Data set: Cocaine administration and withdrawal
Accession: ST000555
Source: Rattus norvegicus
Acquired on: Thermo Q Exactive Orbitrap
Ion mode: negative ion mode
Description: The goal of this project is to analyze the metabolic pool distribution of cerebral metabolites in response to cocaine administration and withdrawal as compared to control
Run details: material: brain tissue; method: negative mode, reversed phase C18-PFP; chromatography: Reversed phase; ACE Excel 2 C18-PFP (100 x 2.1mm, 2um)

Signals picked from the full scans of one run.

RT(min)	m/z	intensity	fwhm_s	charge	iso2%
5.74	401.1	7.5e3	3	-	-
5.74	703.6	6.4e3	8	-	-
5.74	523.4	6.3e3	3	-	-
5.74	465.5	6.1e3	3	-	-
5.74	123.0	5.5e3	10	-	-
5.74	381.3	5.4e3	3	-	-
5.75	392.6	1.9e4	2	-	-
5.75	848.9	1.8e4	2	-	-
5.75	986.1	1.8e4	2	-	-
5.75	942.2	1.4e4	5	1	-
5.75	708.7	8.2e3	7	-	-
5.75	711.4	8.1e3	9	-	-
5.75	982.6	8.0e3	4	-	-
5.75	411.3	7.3e3	4	-	-
5.75	694.1	6.9e3	4	-	-
5.75	917.1	2.2e4	15	1	-
5.75	593.4	1.5e4	4	-	-
5.75	982.2	1.3e4	3	-	-
5.75	602.2	1.3e4	3	-	-
5.75	113.0	1.1e4	3	-	-
5.75	564.4	1.1e4	3	1	-
5.75	537.5	9.6e3	5	-	-
5.75	954.8	9.2e3	3	-	-
5.75	732.3	7.6e3	4	1	-
5.75	396.4	7.5e3	4	-	-
5.75	716.7	7.2e3	5	-	-
5.75	135.0	7.0e3	11	-	-
5.75	669.6	6.9e3	3	-	-
5.75	187.1	6.5e3	6	-	-
5.75	587.4	5.8e3	3	-	-
5.76	660.0	2.6e4	5	-	-
5.76	374.5	2.4e4	3	-	-
5.76	663.8	1.8e4	5	-	-
5.76	689.8	1.2e4	9	-	-
5.76	931.4	1.1e4	3	-	-
5.76	946.9	1.1e4	5	1	-
5.76	602.8	1.0e4	5	-	-
5.76	990.9	9.6e3	6	1	-
5.76	491.4	9.1e3	4	-	-
5.76	656.5	6.4e3	4	-	-
